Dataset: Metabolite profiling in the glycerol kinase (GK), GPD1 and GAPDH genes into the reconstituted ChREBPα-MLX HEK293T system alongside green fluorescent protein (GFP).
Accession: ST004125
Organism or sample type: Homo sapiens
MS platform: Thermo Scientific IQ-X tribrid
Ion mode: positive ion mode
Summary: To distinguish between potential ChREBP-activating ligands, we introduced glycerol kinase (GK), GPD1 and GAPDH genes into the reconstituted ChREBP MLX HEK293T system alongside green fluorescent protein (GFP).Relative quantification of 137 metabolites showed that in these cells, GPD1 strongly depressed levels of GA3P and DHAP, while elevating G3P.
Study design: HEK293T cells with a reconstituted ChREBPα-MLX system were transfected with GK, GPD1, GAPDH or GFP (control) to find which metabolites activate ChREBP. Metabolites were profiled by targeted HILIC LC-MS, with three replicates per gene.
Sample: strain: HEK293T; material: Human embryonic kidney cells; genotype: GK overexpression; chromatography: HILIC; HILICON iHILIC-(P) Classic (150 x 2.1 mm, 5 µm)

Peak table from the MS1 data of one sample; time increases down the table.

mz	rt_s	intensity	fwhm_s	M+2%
204.087	423	7.5e4	17	-
289.053	423	6.6e4	11	-
781.994	423	5.7e4	9	-
103.052	423	5.7e4	9	-
179.037	423	5.2e4	8	-
198.043	423	4.6e4	15	-
175.072	423	4.4e4	8	-
97.076	423	4.3e4	32	-
265.031	425	4.4e5	11	12
148.097	425	3.8e5	8	-
193.064	425	3.3e5	8	-
160.133	425	2.3e5	6	-
171.077	425	1.4e5	8	-
290.064	425	1.0e5	6	-
190.082	425	9.5e4	9	-
239.106	425	8.6e4	11	-
382.173	425	6.9e4	12	-
346.161	425	6.6e4	9	-
384.151	425	5.0e4	11	-
232.155	425	4.8e4	12	-
290.172	425	4.0e4	9	-
74.057	425	3.8e4	6	-
173.056	425	3.7e4	9	-
170.081	425	3.6e4	12	-
129.066	426	4.4e5	8	-
258.110	426	2.5e5	8	-
206.048	426	2.3e5	8	-
249.037	426	2.2e5	6	-
368.157	426	2.1e5	12	-
276.119	426	1.7e5	8	-
233.063	426	1.4e5	6	-
422.107	426	1.2e5	9	-
228.087	426	8.3e4	9	-
359.230	426	8.0e4	8	-
300.119	426	5.7e4	8	-
341.219	426	5.6e4	14	-
344.148	426	4.7e4	6	-
247.129	426	4.6e4	6	-
228.039	426	4.5e4	6	-
406.133	426	4.1e4	8	-
291.119	428	5.3e5	11	-
219.027	428	3.5e5	9	-
389.215	428	2.6e5	8	-
266.056	428	2.0e5	8	-
203.053	428	1.9e5	8	-
234.077	428	1.7e5	8	-
230.122	428	1.6e5	12	-
400.256	428	1.4e5	9	-
273.108	428	1.1e5	11	-
168.066	428	1.1e5	14	-
157.097	428	1.1e5	9	-
198.088	428	9.7e4	9	-
311.124	428	9.1e4	12	-
302.135	428	8.7e4	9	-
270.169	428	8.0e4	6	-
209.069	428	7.7e4	8	-
163.054	428	7.3e4	14	-
174.088	428	7.3e4	8	-
539.331	428	6.4e4	8	-
228.113	428	6.1e4	8	-
252.049	428	6.0e4	9	-
150.055	428	6.0e4	14	-
407.077	428	5.9e4	9	-
306.077	428	5.7e4	11	-
207.124	428	5.6e4	12	-
101.060	428	5.5e4	6	-
167.082	428	5.3e4	12	-
310.107	428	5.1e4	6	-
97.029	428	4.8e4	6	-
123.040	428	4.7e4	15	-
369.225	428	4.6e4	14	-
398.241	428	4.4e4	14	-
236.113	428	3.7e4	6	-
177.069	429	2.3e5	8	-
313.115	429	1.5e5	8	-
148.043	429	1.3e5	9	-
288.167	429	1.2e5	9	-
310.036	429	1.1e5	8	-
199.624	429	9.5e4	12	-
351.070	429	8.1e4	8	-
261.156	429	6.5e4	8	-
290.081	431	2.8e5	9	-
239.070	431	1.2e5	9	-
116.075	431	1.0e5	17	-
294.062	431	7.6e4	8	-
266.124	431	3.7e4	6	-
208.014	432	6.0e5	6	-
219.098	432	5.3e5	6	-
191.103	432	3.6e5	8	-
130.050	432	3.6e5	11	-
321.123	432	3.3e5	15	-
276.048	432	3.2e5	6	-
203.139	432	2.3e5	8	-
260.074	432	1.6e5	6	-
810.133	432	1.5e5	8	-
192.040	432	1.5e5	8	-
103.087	432	1.3e5	17	-
433.205	432	1.2e5	6	-
327.131	432	9.8e4	6	-
381.146	432	9.5e4	6	-
85.076	432	8.4e4	17	-
77.282	432	7.9e4	9	-
398.169	432	7.5e4	8	-
322.107	432	7.3e4	6	-
304.151	432	7.1e4	9	-
385.172	432	6.7e4	12	-
513.127	432	6.2e4	6	-
77.283	432	6.0e4	9	-
320.092	432	5.9e4	14	-
373.173	432	5.5e4	9	-
254.070	432	5.2e4	9	-
386.147	432	5.1e4	5	-
497.180	432	4.9e4	6	-
260.125	432	4.5e4	8	-
222.098	432	3.7e4	26	-
114.055	435	2.0e5	12	-
255.065	435	1.8e5	12	-
76.039	435	9.4e4	14	-
171.055	435	8.6e4	6	-
202.071	435	7.3e4	9	-
248.035	437	6.0e5	9	-
251.070	437	5.9e5	7	-
220.082	437	4.0e5	9	-
230.096	437	2.7e5	6	-
194.085	437	2.4e5	35	-
96.056	437	1.8e5	6	-
208.170	437	1.4e5	18	-
158.154	437	1.3e5	18	-
351.159	437	1.0e5	6	-
115.123	437	8.2e4	17	-
103.956	437	4.3e4	6	-
326.031	438	6.7e5	6	-
204.123	438	6.6e5	9	-
83.060	438	6.4e5	7	-
268.104	438	5.7e5	7	-
81.045	438	4.3e5	6	-
86.096	438	4.1e5	9	-
150.058	438	4.0e5	9	-
160.133	438	3.9e5	9	-
132.062	438	3.5e5	9	-
310.057	438	3.4e5	4	-
284.080	438	3.2e5	6	-
111.055	438	2.8e5	7	-
305.047	438	2.6e5	7	-
91.052	438	2.3e5	13	-
95.060	438	2.3e5	6	-
371.316	438	2.3e5	7	-
168.033	438	2.3e5	6	-
457.125	438	2.1e5	6	-
112.087	438	1.7e5	7	-
287.146	440	2.7e5	6	-
343.165	440	2.4e5	9	-
131.678	441	1.9e5	10	-
115.050	443	2.7e5	13	-
132.478	443	1.9e5	10	-
87.079	443	1.4e5	6	-
170.033	444	6.2e5	7	-
264.143	444	3.2e5	9	-
378.117	444	1.7e5	7	-
72.056	444	1.6e5	9	-
260.172	444	9.8e4	7	-
520.250	446	2.7e5	6	-
296.066	447	5.9e5	9	-
280.092	447	3.2e5	9	-
219.134	448	4.5e5	9	-
284.107	448	4.2e5	13	-
361.088	448	1.4e5	9	-
283.111	448	1.3e5	10	-
184.074	448	1.1e5	7	-
262.103	448	9.7e4	7	-
295.114	448	7.9e4	6	-
362.084	451	4.7e5	13	-
436.150	451	3.8e5	6	-
233.059	453	5.3e5	7	-
130.062	453	2.9e5	10	-
132.102	454	6.6e5	13	-
87.055	454	6.3e5	10	-
77.022	454	6.1e5	7	-
77.023	454	5.2e5	7	-
146.118	454	4.4e5	13	-
922.259	454	3.7e5	4	-
70.065	454	3.4e5	15	-
205.119	454	2.9e5	6	-
653.131	454	2.1e5	6	-
208.170	454	1.5e5	7	-
233.077	456	4.1e5	7	-
149.058	456	2.6e5	12	-
171.138	456	1.5e5	19	-
95.060	456	1.2e5	18	-
98.071	457	5.5e5	6	-
131.034	457	1.8e5	12	-
146.607	457	1.6e5	10	-
187.127	457	8.8e4	13	-
375.199	459	3.6e5	7	-
185.032	459	2.8e5	7	-
85.028	459	2.3e5	7	-
85.076	459	1.3e5	10	-
279.094	459	1.1e5	10	-
263.088	460	6.0e5	6	-
131.047	460	6.0e5	10	-
321.123	460	5.0e5	7	-
130.059	460	3.3e5	6	-
387.199	460	2.8e5	6	-
90.091	460	2.2e5	16	-
471.293	460	1.9e5	7	-
217.130	460	1.8e5	7	-
73.791	462	4.4e5	6	-
304.114	462	4.3e5	7	-
177.022	462	4.1e5	7	-
702.073	462	3.0e5	7	-
436.139	462	1.6e5	4	-
115.070	462	1.5e5	16	-
172.153	462	1.1e5	9	-
73.790	463	5.9e5	7	-
229.103	463	5.0e5	12	-
171.113	463	4.9e5	24	-
136.062	463	3.2e5	16	-
88.112	463	2.5e5	15	-
332.563	463	2.3e5	5	-
428.038	463	1.5e5	5	-
100.112	463	1.1e5	8	-
123.057	465	6.6e4	8	-
405.210	466	2.9e5	8	-
473.121	466	2.5e5	8	-
220.082	466	1.5e5	11	-
341.219	466	4.1e4	12	-
238.093	466	3.8e4	12	-
190.119	468	2.8e5	8	-
106.050	468	1.5e5	6	-
176.056	468	1.5e5	9	-
242.078	468	1.1e5	9	-
91.052	468	7.6e4	12	-
246.145	468	7.4e4	6	-
391.183	468	6.5e4	6	-
74.024	468	6.4e4	8	-
158.045	468	4.8e4	14	-
214.012	468	4.0e4	8	-
76.039	471	5.0e5	6	-
204.123	471	1.7e5	9	-
950.711	471	1.3e5	7	-
160.133	471	9.0e4	8	-
950.489	471	6.5e4	11	-
296.066	471	5.0e4	9	-
346.048	472	6.3e5	7	-
132.102	472	6.3e5	21	-
275.053	472	4.5e5	8	-
88.039	472	3.8e5	6	-
72.044	472	3.7e5	11	-
144.066	472	3.3e5	8	-
116.034	472	3.0e5	11	-
99.055	472	2.3e5	8	-
182.081	472	2.3e5	25	-
330.074	472	2.2e5	6	-
105.068	472	1.9e5	8	-
359.193	472	1.7e5	6	-
80.050	472	1.7e5	8	-
312.025	472	1.6e5	6	-
950.600	472	1.4e5	11	-
119.090	472	1.2e5	11	-
125.071	472	1.0e5	9	-
98.060	472	9.5e4	8	-
150.059	472	8.9e4	15	-
188.176	472	8.5e4	15	-
141.066	472	8.1e4	9	-
306.265	472	7.8e4	11	-
613.160	472	7.4e4	7	-
111.092	472	7.0e4	9	-
177.124	472	6.8e4	8	-
115.050	472	6.7e4	12	-
97.040	472	6.1e4	8	-
361.090	472	5.8e4	11	-
460.242	472	5.7e4	9	-
144.077	472	5.6e4	9	-
288.119	472	5.4e4	8	-
118.075	472	5.2e4	11	-
79.042	472	5.1e4	4	-
100.039	472	4.5e4	9	-
136.076	472	4.2e4	21	-
334.082	472	3.9e4	8	-
310.114	474	5.2e5	6	-
285.120	474	4.5e5	6	-
361.101	474	2.7e5	6	-
194.085	474	2.2e5	9	-
377.204	474	2.1e5	6	-
204.087	474	1.5e5	8	-
119.082	474	1.2e5	15	-
315.159	474	1.2e5	6	-
387.154	474	1.1e5	8	-
218.114	474	1.1e5	8	-
329.194	474	9.2e4	6	-
292.103	474	7.8e4	6	-
286.151	474	7.5e4	6	-
112.087	474	7.1e4	8	-
343.165	474	7.0e4	8	-
123.079	474	5.6e4	8	-
157.074	474	4.1e4	9	-
266.124	475	5.3e5	6	-
304.162	475	3.2e5	8	-
131.082	475	2.8e5	8	-
355.235	475	1.5e5	8	-
249.108	475	1.4e5	8	-
950.823	475	1.4e5	12	-
164.055	475	1.0e5	9	-
246.080	475	8.5e4	9	-
250.051	475	8.0e4	8	-
101.060	477	3.7e5	6	-
192.033	477	3.2e5	8	-
152.049	477	2.9e5	6	-
246.181	477	2.2e5	6	-
100.076	477	2.1e5	6	-
219.098	477	1.9e5	6	-
230.186	477	1.4e5	8	-
399.075	477	9.6e4	5	-
146.027	477	8.3e4	12	-
365.204	477	6.9e4	11	-
271.104	477	5.9e4	11	-
239.070	477	5.9e4	6	-
395.162	478	1.7e5	14	-
315.143	478	1.7e5	9	-
411.166	478	1.4e5	9	-
439.976	478	9.6e4	12	-
235.634	478	8.7e4	8	-
184.049	478	7.1e4	14	-
289.977	478	6.8e4	15	-
340.028	478	3.7e4	15	-
427.107	480	2.7e5	9	-
345.106	480	6.8e4	8	-
184.094	481	1.4e5	20	-
242.060	481	1.0e5	6	-
405.096	481	1.0e5	8	-
254.019	481	8.6e4	9	-
578.227	481	6.0e4	6	-
86.096	483	5.2e5	14	-
206.055	483	5.0e5	12	-
185.071	483	4.2e5	14	-
125.000	483	3.4e5	14	-
431.119	483	1.4e5	6	-
320.037	483	1.3e5	9	-
91.784	483	1.3e5	8	-
263.054	483	1.2e5	9	-
407.116	483	1.1e5	6	-
91.786	483	1.1e5	8	-
184.733	483	8.8e4	14	-
130.061	483	8.5e4	9	-
183.417	483	8.4e4	14	-
186.053	483	8.3e4	9	-
238.045	483	6.0e4	8	-
389.122	483	5.7e4	6	-
432.017	483	5.7e4	6	-
264.055	483	4.9e4	14	-
217.060	483	4.1e4	8	-
80.974	483	3.8e4	11	-
184.059	484	2.3e5	15	-
184.091	484	1.2e5	11	-
184.053	484	7.3e4	14	-
276.156	484	4.6e4	6	-
125.090	484	3.8e4	27	-
98.984	486	6.1e5	5	-
204.087	486	2.2e5	9	-
309.130	487	6.3e5	8	-
345.035	487	5.2e5	6	-
184.086	487	4.6e5	14	-
356.087	487	3.9e5	6	-
353.021	487	2.7e5	6	-
103.087	487	2.0e5	6	-
119.082	487	1.6e5	8	-
394.043	487	1.6e5	6	-
250.998	487	1.5e5	6	-
378.069	487	1.5e5	6	-
252.108	487	1.4e5	6	-
85.076	487	1.4e5	12	-
363.077	487	1.3e5	6	-
112.051	487	1.2e5	8	-
199.017	487	1.1e5	6	-
442.051	487	9.9e4	6	-
405.198	487	8.6e4	6	-
264.048	487	8.2e4	15	-
258.984	487	7.7e4	6	-
263.050	487	7.3e4	27	-
184.098	487	6.5e4	14	-
195.003	487	6.2e4	8	-
412.042	487	6.1e4	5	-
112.087	487	5.7e4	6	-
276.995	487	5.2e4	5	-
491.158	487	5.2e4	14	-
106.086	487	5.0e4	15	-
544.249	487	5.0e4	6	-
216.044	487	4.2e4	6	-
178.072	487	3.9e4	5	-
470.144	489	6.6e5	6	-
231.098	489	5.1e5	8	-
255.065	489	2.3e5	6	-
235.093	489	1.2e5	8	-
351.042	489	6.7e4	6	-
164.092	489	5.4e4	9	-
133.074	494	5.8e5	5	-
88.112	494	4.6e5	12	-
70.065	494	4.1e5	6	-
84.045	494	4.0e5	6	-
204.123	494	3.9e5	5	-
